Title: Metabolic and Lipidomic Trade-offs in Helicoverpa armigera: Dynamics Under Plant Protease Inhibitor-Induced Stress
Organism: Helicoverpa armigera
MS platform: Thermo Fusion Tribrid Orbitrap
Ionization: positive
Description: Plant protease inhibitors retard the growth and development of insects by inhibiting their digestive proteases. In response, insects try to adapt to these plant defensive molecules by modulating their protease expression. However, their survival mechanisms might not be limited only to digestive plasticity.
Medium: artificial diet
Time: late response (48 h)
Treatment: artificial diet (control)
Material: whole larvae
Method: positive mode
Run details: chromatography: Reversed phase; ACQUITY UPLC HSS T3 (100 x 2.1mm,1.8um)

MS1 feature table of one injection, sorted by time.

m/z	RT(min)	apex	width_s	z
844.673	14.08	3.1e5	33	-
854.724	14.08	1.8e5	20	-
726.661	14.08	1.6e5	15	1
890.699	14.08	1.6e5	26	-
411.362	14.08	1.3e5	13	-
577.366	14.08	1.3e5	58	-
957.824	14.08	1.2e5	17	1
864.645	14.08	1.1e5	20	-
229.201	14.08	1.1e5	18	-
222.948	14.08	1.1e5	15	-
1099.698	14.08	8.5e4	17	-
947.767	14.08	8.2e4	18	-
872.770	14.08	7.7e4	13	-
1018.898	14.08	7.3e4	17	-
216.191	14.08	5.9e4	13	-
752.676	14.11	5.3e5	13	1
942.814	14.11	5.0e5	20	-
873.694	14.11	4.1e5	11	1
1054.876	14.11	1.3e5	18	-
939.842	14.11	9.2e4	7	-
658.510	14.11	9.2e4	48	-
882.950	14.11	7.9e4	20	-
229.451	14.11	7.6e4	15	-
571.461	14.11	5.5e4	15	-
600.468	14.11	5.3e4	11	-
1033.919	14.14	1.2e5	14	-
814.689	14.14	7.1e4	18	-
910.750	14.17	5.4e5	13	1
883.737	14.17	3.7e5	20	-
899.710	14.17	3.4e5	11	1
958.843	14.17	2.9e5	25	-
847.679	14.17	2.7e5	13	-
854.455	14.17	1.8e5	11	-
655.570	14.17	1.5e5	9	-
849.738	14.17	1.4e5	14	-
994.331	14.17	1.1e5	7	-
556.442	14.17	8.3e4	24	-
931.814	14.20	3.7e5	31	-
909.751	14.20	3.6e5	11	-
835.679	14.20	2.7e5	13	1
724.682	14.20	2.0e5	11	1
677.551	14.20	1.8e5	7	-
809.665	14.20	1.7e5	7	-
467.301	14.20	1.5e5	29	-
533.842	14.20	7.5e4	42	-
836.733	14.23	8.1e5	14	1
913.726	14.23	5.8e5	16	1
666.639	14.23	4.7e5	13	1
887.710	14.23	4.4e5	9	1
771.647	14.23	3.6e5	7	-
965.741	14.23	2.6e5	9	1
937.786	14.23	8.8e4	13	-
385.350	14.23	6.4e4	11	-
681.695	14.23	5.0e4	11	-
861.695	14.26	4.7e5	11	1
829.708	14.26	2.1e5	13	-
874.787	14.26	1.1e5	26	-
512.416	14.26	8.4e4	57	-
628.499	14.26	6.6e4	7	-
795.717	14.29	7.6e5	11	-
930.813	14.29	5.3e5	31	-
939.740	14.29	2.6e5	25	1
223.197	14.29	2.0e5	14	-
868.710	14.29	1.7e5	9	-
1030.874	14.29	1.7e5	14	-
223.448	14.29	1.2e5	16	-
684.650	14.32	4.6e5	12	-
959.844	14.32	2.4e5	27	-
619.530	14.32	1.8e5	9	-
1056.295	14.32	1.4e5	9	-
950.788	14.32	1.1e5	20	-
686.612	14.35	6.3e5	14	1
224.441	14.35	3.7e5	10	-
960.687	14.35	2.6e5	10	-
333.300	14.35	2.2e5	149	-
1037.701	14.35	2.1e5	10	-
293.211	14.35	1.8e5	83	-
217.687	14.35	1.8e5	12	-
868.680	14.35	1.7e5	14	-
482.405	14.35	1.7e5	38	-
229.701	14.35	1.7e5	12	-
223.201	14.35	1.4e5	14	-
217.938	14.35	1.3e5	12	-
1056.891	14.35	1.1e5	12	-
614.484	14.35	1.1e5	105	-
283.175	14.35	9.2e4	11	-
880.796	14.38	8.7e5	14	1
960.859	14.38	6.2e5	23	1
224.191	14.38	5.4e5	10	2
754.692	14.38	5.1e5	12	1
870.804	14.38	3.9e5	12	-
224.194	14.38	3.3e5	10	-
870.794	14.38	2.9e5	11	-
958.785	14.38	2.6e5	10	1
224.445	14.38	2.0e5	10	-
1034.849	14.38	1.1e5	10	-
969.713	14.41	8.9e5	10	1
896.837	14.41	4.1e5	9	-
897.816	14.41	3.3e5	21	-
959.684	14.41	2.7e5	11	-
